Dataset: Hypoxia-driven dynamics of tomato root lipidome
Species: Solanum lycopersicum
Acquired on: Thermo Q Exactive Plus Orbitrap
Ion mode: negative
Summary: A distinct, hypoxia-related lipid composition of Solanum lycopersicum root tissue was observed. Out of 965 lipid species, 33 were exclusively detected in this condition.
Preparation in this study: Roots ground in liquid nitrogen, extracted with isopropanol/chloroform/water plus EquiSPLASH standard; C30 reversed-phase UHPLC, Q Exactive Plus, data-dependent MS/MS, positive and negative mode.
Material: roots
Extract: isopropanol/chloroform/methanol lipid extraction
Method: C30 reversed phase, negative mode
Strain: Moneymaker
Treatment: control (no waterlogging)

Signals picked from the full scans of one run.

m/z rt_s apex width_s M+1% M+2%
419.876 2312 7.4e4 8 - -
210.848 2312 7.3e4 13 - -
248.826 2312 7.0e4 14 - -
209.849 2312 6.2e4 24 - -
132.971 2312 6.2e4 25 - -
158.923 2312 5.9e4 29 - -
159.884 2312 5.8e4 26 - -
158.969 2312 5.8e4 24 - -
134.921 2313 2.9e5 13 - -
236.083 2313 2.8e5 19 10 -
260.899 2313 2.3e5 25 - -
116.968 2313 1.5e5 19 - -
237.080 2313 1.0e5 13 - -
144.916 2313 1.0e5 16 - -
161.885 2313 9.9e4 13 - -
194.883 2313 9.9e4 22 - -
194.878 2313 7.8e4 19 - -
159.039 2313 6.9e4 14 - -
143.898 2313 6.6e4 16 - -
193.879 2313 6.3e4 21 - -
229.854 2313 5.6e4 22 - -
156.894 2315 3.3e5 32 - -
115.880 2315 1.6e5 9 - -
115.961 2315 1.6e5 11 - -
150.933 2315 9.5e4 30 - -
115.925 2315 9.5e4 49 - -
112.998 2315 7.2e4 11 - -
144.897 2315 5.8e4 24 - -
115.923 2316 1.6e5 91 - -
144.928 2316 1.2e5 37 - -
260.905 2316 6.9e4 24 - -
299.777 2316 6.7e4 35 - -
336.913 2316 6.6e4 33 - -
240.911 2316 5.9e4 11 - -
191.883 2316 5.6e4 25 - -
147.920 2318 5.1e5 19 - -
115.915 2318 1.8e5 43 - -
115.916 2318 1.7e5 27 - -
362.876 2318 1.3e5 45 - -
214.859 2318 9.3e4 32 - -
300.784 2318 8.6e4 16 - -
358.826 2318 7.0e4 30 - -
102.936 2318 6.2e4 35 - -
198.880 2318 5.5e4 21 - -
217.854 2319 2.0e5 30 - -
116.932 2319 1.2e5 54 - -
390.870 2321 7.2e4 24 - -
234.820 2323 6.5e4 19 - -
307.881 2329 5.4e4 29 - -
199.883 2331 6.8e4 52 - -
100.925 2335 4.8e5 10 - -
116.933 2342 6.7e4 8 - -
112.998 2343 5.6e4 10 - -
206.883 2345 9.3e4 79 - -
178.948 2345 5.7e4 42 - -
144.916 2347 1.1e5 32 - -
144.867 2347 9.6e4 13 - -
158.892 2348 1.1e5 11 - -
204.882 2350 7.5e4 53 - -
100.925 2351 5.1e5 27 - -
144.928 2351 1.1e5 34 - -
101.940 2353 1.9e5 124 - -
208.885 2355 6.3e4 25 - -
115.915 2356 1.6e5 38 - -
189.931 2358 1.1e5 64 - -
323.885 2359 7.9e4 88 - -
193.931 2361 1.3e5 50 - -
200.884 2361 6.2e4 68 - -
117.918 2362 6.2e5 9 - -
144.916 2364 9.9e4 15 - -
115.880 2370 1.4e5 15 - -
158.892 2370 8.3e4 34 - -
112.998 2372 6.6e4 25 - -
115.879 2376 1.6e5 16 - -
118.926 2379 3.0e5 10 - -
115.915 2381 1.9e5 16 - -
116.924 2381 1.2e5 38 - -
100.925 2383 4.7e5 11 - -
148.918 2383 3.9e5 95 - -
144.916 2383 1.1e5 21 - -
158.968 2383 5.9e4 33 - -
116.931 2390 7.0e4 34 - -
115.879 2392 1.6e5 33 - -
115.915 2395 1.6e5 21 - -
115.039 2395 8.3e4 78 - -
147.920 2398 5.1e5 97 - -
132.927 2399 5.6e4 17 - -
144.917 2402 1.0e5 23 - -
112.998 2402 5.8e4 10 - -
144.978 2408 9.4e4 10 - -
144.928 2412 1.1e5 34 - -
116.931 2412 8.4e4 67 - -
100.925 2413 4.6e5 14 - -
176.912 2413 2.3e5 5 - -
127.039 2413 6.5e4 10 - -
115.916 2415 1.9e5 52 - -
115.960 2416 1.8e5 21 - -
116.969 2419 7.6e4 14 - -
127.039 2419 6.4e4 6 - -
158.968 2422 6.7e4 20 - -
